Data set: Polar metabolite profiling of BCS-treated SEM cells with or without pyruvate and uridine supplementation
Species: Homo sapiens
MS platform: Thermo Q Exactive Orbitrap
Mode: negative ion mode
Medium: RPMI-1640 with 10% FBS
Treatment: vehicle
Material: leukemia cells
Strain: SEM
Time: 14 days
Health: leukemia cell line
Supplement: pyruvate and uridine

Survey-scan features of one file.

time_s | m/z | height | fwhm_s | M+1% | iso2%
753 | 129.019 | 2.8e6 | 17 | 5 | -
755 | 173.009 | 2.9e6 | 14 | 7 | 4
757 | 394.965 | 4.1e7 | 3 | 16 | 8
757 | 175.025 | 3.0e7 | 6 | 7 | -
757 | 257.981 | 4.2e6 | 3 | - | -
757 | 306.985 | 3.7e6 | 3 | 13 | 8
757 | 364.991 | 2.3e6 | 3 | 13 | 5
758 | 94.981 | 2.6e6 | 430 | - | -
764 | 394.965 | 6.4e6 | 6 | 15 | 8
770 | 198.004 | 1.8e6 | 56 | 8 | -
773 | 216.015 | 3.0e6 | 20 | 8 | 2
773 | 91.022 | 1.9e6 | 17 | - | -
787 | 91.022 | 2.1e6 | 39 | - | -
789 | 189.004 | 1.5e6 | 12 | 6 | -
827 | 320.062 | 8.8e6 | 9 | 13 | 2
827 | 302.052 | 4.4e6 | 9 | 12 | 2
852 | 173.104 | 2.6e6 | 20 | 6 | -
890 | 91.022 | 1.6e6 | 28 | - | -
907 | 91.022 | 1.6e6 | 11 | - | -
920 | 410.960 | 1.2e7 | 19 | 16 | 8
922 | 91.022 | 1.6e6 | 6 | - | -
950 | 91.022 | 1.6e6 | 30 | - | -
967 | 91.022 | 1.5e6 | 5 | - | -
1080 | 270.942 | 3.2e6 | 28 | - | -
1080 | 204.971 | 2.9e6 | 29 | - | -
1082 | 166.957 | 1.1e7 | 34 | - | -
1082 | 100.985 | 1.1e7 | 37 | - | -
1082 | 140.978 | 2.6e6 | 35 | - | -
1082 | 312.914 | 2.3e6 | 26 | - | -
1083 | 347.886 | 1.7e7 | 23 | - | -
1083 | 506.832 | 1.5e7 | 25 | 6 | 3
1083 | 268.924 | 1.3e7 | 28 | 3 | 2
1083 | 546.824 | 8.8e6 | 25 | 6 | -
1083 | 685.779 | 3.2e6 | 19 | 13 | -
1083 | 206.950 | 2.4e6 | 31 | - | -
1083 | 877.713 | 1.5e6 | 18 | - | -
1084 | 559.815 | 3.4e6 | 20 | - | -
1084 | 376.907 | 2.3e6 | 25 | 7 | -
1085 | 718.764 | 6.7e6 | 23 | - | -
1085 | 632.795 | 3.7e6 | 20 | 10 | -
1085 | 145.983 | 2.1e6 | 32 | - | -
1085 | 80.012 | 1.5e6 | 37 | - | -
1086 | 228.932 | 7.3e7 | 28 | - | -
1086 | 162.960 | 6.1e7 | 31 | 1 | 1
1086 | 122.967 | 3.5e7 | 34 | 1 | 1
1086 | 440.860 | 2.3e7 | 25 | 5 | -
1086 | 824.729 | 1.1e7 | 22 | 11 | -
1086 | 930.693 | 5.0e6 | 22 | 14 | 5
1086 | 310.935 | 2.6e6 | 28 | - | -
1086 | 416.899 | 2.0e6 | 24 | - | -
1086 | 184.968 | 2.0e6 | 35 | - | -
1086 | 348.387 | 1.6e6 | 22 | 61 | -
1087 | 400.868 | 5.1e7 | 25 | 5 | -
1087 | 294.904 | 4.7e7 | 27 | 3 | -
1087 | 334.896 | 4.6e7 | 26 | 4 | -
1087 | 612.799 | 1.4e7 | 22 | - | -
1087 | 652.791 | 2.0e6 | 23 | 21 | -
1087 | 188.939 | 3.9e7 | 31 | 2 | 1
1087 | 367.882 | 1.6e7 | 23 | 6 | -
1087 | 665.780 | 3.6e6 | 20 | 14 | -
1087 | 738.760 | 3.2e6 | 20 | 10 | -
1087 | 771.748 | 2.9e6 | 20 | - | -
1087 | 791.744 | 2.6e6 | 19 | 14 | -
1087 | 844.728 | 2.2e6 | 19 | - | -
1087 | 897.708 | 1.6e6 | 19 | - | -
1089 | 229.935 | 1.7e6 | 28 | - | -
1090 | 401.370 | 1.6e6 | 22 | - | -
1109 | 350.870 | 1.8e6 | 9 | 4 | 5
1110 | 244.906 | 4.0e6 | 9 | 3 | 6
1110 | 310.877 | 2.7e6 | 10 | 4 | 7
1111 | 204.913 | 5.2e6 | 14 | 2 | 7
1111 | 178.934 | 1.6e6 | 14 | - | -
1116 | 138.941 | 2.9e6 | 18 | - | -
1116 | 260.879 | 1.8e6 | 11 | 2 | 14
1117 | 220.887 | 4.1e6 | 15 | 2 | 13
1123 | 236.861 | 3.1e6 | 16 | - | -
1123 | 116.959 | 5.9e6 | 25 | 1 | 8
1123 | 72.970 | 1.8e6 | 25 | - | -
1123 | 160.949 | 1.8e6 | 25 | 2 | 7
1139 | 91.022 | 1.6e6 | 12 | - | -
1170 | 91.022 | 1.7e6 | 17 | - | -
1183 | 91.022 | 1.6e6 | 14 | - | -
